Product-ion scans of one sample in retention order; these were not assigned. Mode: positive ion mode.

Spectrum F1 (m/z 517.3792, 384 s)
major (above 30% of base peak): 287.149, 409.703, 454.282, 514.362, 514.623, 515.285, 515.378, 517.371 | moderate (5-30%): 136.009, 168.090, 227.201, 295.742, 321.035, 405.175, 451.127, 481.226, 515.315 | minor (below 5%): 341.906

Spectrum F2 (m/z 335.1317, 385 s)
major (above 30% of base peak): 182.193, 184.038, 242.772, 255.039, 274.186, 291.197, 295.041, 295.167, 307.306, 310.008, 319.229, 323.175, 332.337 | moderate (5-30%): 236.021, 241.264, 279.155, 309.137, 312.199

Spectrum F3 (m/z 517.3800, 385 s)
major (above 30% of base peak): 245.147, 316.203, 348.260, 356.366, 360.390, 367.143, 391.117, 407.153, 411.078, 439.281, 441.018, 481.353, 499.325, 501.314, 505.700, 514.627, 515.282, 515.367

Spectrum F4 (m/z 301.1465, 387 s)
major (above 30% of base peak): 109.095, 133.011, 162.033, 164.130, 171.903, 177.230, 184.954, 199.210, 201.187, 243.939, 245.080, 245.144, 246.077, 258.090, 272.712, 286.163, 294.252, 299.289

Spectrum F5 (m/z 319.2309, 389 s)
major (above 30% of base peak): 301.214, 303.233, 317.210 | moderate (5-30%): 111.116, 135.113, 163.114, 166.089, 244.058, 271.124, 271.907, 277.101, 278.714, 302.212, 305.268, 315.076, 316.108, 317.153, 317.295

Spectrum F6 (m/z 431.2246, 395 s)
major (above 30% of base peak): 226.949, 237.830, 239.900, 323.266, 324.324, 325.328, 326.332, 332.782, 380.240, 380.277, 380.748, 381.237, 428.388, 429.323, 429.396 | moderate (5-30%): 365.028, 380.327, 428.195

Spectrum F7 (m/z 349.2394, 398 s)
major (above 30% of base peak): 347.231, 349.235 | moderate (5-30%): 179.109, 265.157, 283.167, 291.171, 294.310, 297.079, 301.162, 306.247, 309.169, 313.717, 345.188, 347.125, 347.268 | minor (below 5%): 149.149

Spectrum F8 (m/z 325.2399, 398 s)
major (above 30% of base peak): 199.076, 202.919, 233.199, 247.252, 255.237, 267.860, 277.210, 278.143, 281.214, 283.157, 286.988, 303.883, 313.763, 323.157, 323.193, 323.259

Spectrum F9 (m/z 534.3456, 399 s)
major (above 30% of base peak): 105.005, 128.955, 142.932, 227.208, 254.135, 264.282, 276.158, 287.977, 305.217, 439.758, 451.357, 465.131, 468.158, 496.364, 523.337, 531.310, 531.385, 532.391

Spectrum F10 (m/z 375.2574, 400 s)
major (above 30% of base peak): 117.021, 165.905, 169.192, 261.179, 263.209, 297.251, 298.240, 316.183, 317.189, 341.203, 363.295, 372.373, 373.239, 373.306 | moderate (5-30%): 275.229

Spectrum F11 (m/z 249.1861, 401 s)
major (above 30% of base peak): 103.077, 165.121, 229.117, 249.184 | moderate (5-30%): 205.128, 227.106, 229.193, 231.074, 233.178, 245.110, 247.164

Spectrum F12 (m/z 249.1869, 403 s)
major (above 30% of base peak): 110.108, 163.115, 163.150, 169.117, 185.066, 195.141, 209.080, 209.193, 216.074, 227.085, 233.183, 246.033

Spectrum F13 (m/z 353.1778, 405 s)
major (above 30% of base peak): 131.086, 149.134, 234.225, 241.073, 259.079, 261.217, 289.137, 293.171, 296.192, 301.860, 309.666, 311.149, 312.112, 316.155, 331.298, 332.360, 351.212, 351.245

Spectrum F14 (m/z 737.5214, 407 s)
major (above 30% of base peak): 269.249, 273.173, 283.264, 286.058, 303.106, 304.191, 349.283, 383.187, 399.153, 409.180, 457.768, 577.445, 605.425, 673.379, 675.389, 697.409, 735.313, 735.432

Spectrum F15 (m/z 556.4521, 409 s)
major (above 30% of base peak): 95.086, 97.107, 133.084, 148.986, 177.111, 221.135, 257.262, 264.257, 352.705, 371.213, 419.119, 528.894, 536.783, 539.416, 540.418, 554.008 | moderate (5-30%): 299.168, 412.274

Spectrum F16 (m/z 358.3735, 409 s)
major (above 30% of base peak): 340.357, 341.362 | moderate (5-30%): 120.065, 144.973, 150.054, 243.237, 247.233, 261.178, 281.244, 288.930, 296.336, 322.348, 323.364, 331.866, 342.048, 342.225, 355.270, 356.277

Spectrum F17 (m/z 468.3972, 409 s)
major (above 30% of base peak): 451.360, 452.368, 468.392 | moderate (5-30%): 134.090, 169.186, 177.107, 187.112, 221.140, 222.139, 239.140, 258.250, 281.007, 283.174, 301.275, 319.290, 336.231, 453.366, 454.373

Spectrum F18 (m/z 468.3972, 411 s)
major (above 30% of base peak): 451.362 | moderate (5-30%): 133.082, 169.189, 176.828, 257.245, 283.166, 301.282, 343.758, 367.296, 377.165, 383.172, 413.220, 414.013, 420.220, 451.418, 452.361, 465.289, 465.774

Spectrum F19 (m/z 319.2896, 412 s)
major (above 30% of base peak): 133.087, 151.094, 317.210 | moderate (5-30%): 84.073, 109.099, 117.088, 152.107, 182.819, 191.078, 192.832, 207.211, 207.242, 258.240, 273.192, 277.147, 284.267, 315.892, 316.831

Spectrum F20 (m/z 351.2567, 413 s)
major (above 30% of base peak): 99.061, 215.080, 217.087, 225.220, 244.216, 254.718, 273.189, 293.171, 309.176, 309.208, 313.294, 323.236, 331.297, 341.210, 348.747, 349.175, 349.234, 349.275

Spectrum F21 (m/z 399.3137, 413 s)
major (above 30% of base peak): 77.937, 139.180, 144.023, 157.081, 163.972, 167.014, 175.127, 191.929, 205.187, 210.187, 252.826, 281.235, 311.293, 331.171, 380.349, 397.092, 397.199, 397.302

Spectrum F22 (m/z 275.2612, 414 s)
major (above 30% of base peak): 107.063, 161.092, 192.937, 215.054

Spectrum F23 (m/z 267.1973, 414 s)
major (above 30% of base peak): 80.092, 98.982, 150.140, 153.132, 189.935, 210.195, 219.041, 219.068, 224.096, 227.196, 229.213, 242.261, 243.141, 249.152, 251.198

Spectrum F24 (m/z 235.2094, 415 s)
major (above 30% of base peak): 95.098, 104.856, 119.082, 121.093, 137.132, 140.116, 191.168, 208.059, 217.189, 218.196, 219.211, 229.985, 233.080, 233.101, 233.153 | moderate (5-30%): 81.914

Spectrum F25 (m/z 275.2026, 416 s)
major (above 30% of base peak): 275.201 | moderate (5-30%): 107.065, 146.111, 163.147, 175.143, 177.129, 181.122, 195.132, 229.258, 233.195, 241.186, 273.179

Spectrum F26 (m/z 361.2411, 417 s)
major (above 30% of base peak): 78.094, 87.945, 107.090, 113.123, 175.148, 199.145, 201.167, 203.176, 229.192, 296.838, 299.288, 299.936, 301.845, 322.281, 341.349, 359.254, 359.294, 359.382

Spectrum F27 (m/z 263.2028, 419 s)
major (above 30% of base peak): 261.107

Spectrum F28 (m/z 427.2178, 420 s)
major (above 30% of base peak): 185.146, 425.211, 425.292 | moderate (5-30%): 173.068, 252.763, 274.048, 278.002, 279.162, 293.218, 303.674, 324.034, 325.332, 344.223, 358.243, 366.377, 389.902, 410.392, 425.140

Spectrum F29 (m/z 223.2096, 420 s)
major (above 30% of base peak): 109.101, 111.081, 135.120, 149.129, 152.116, 161.092, 205.198, 206.197, 221.093, 223.206 | moderate (5-30%): 210.117

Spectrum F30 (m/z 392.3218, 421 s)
major (above 30% of base peak): 108.041, 126.100, 150.030, 206.149, 217.034, 223.199, 235.132, 250.186, 251.176, 251.198, 262.189, 285.196, 286.229, 298.765, 327.201, 336.180, 346.694, 381.210

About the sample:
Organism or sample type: Homo sapiens
Acquired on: maXis
Preparation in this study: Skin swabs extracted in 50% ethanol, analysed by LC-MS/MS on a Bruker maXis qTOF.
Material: facial skin swab
Time: day 4
Data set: 3D molecular analysis of skin surface Time Course -man-Face. MS/MS Data
Accession: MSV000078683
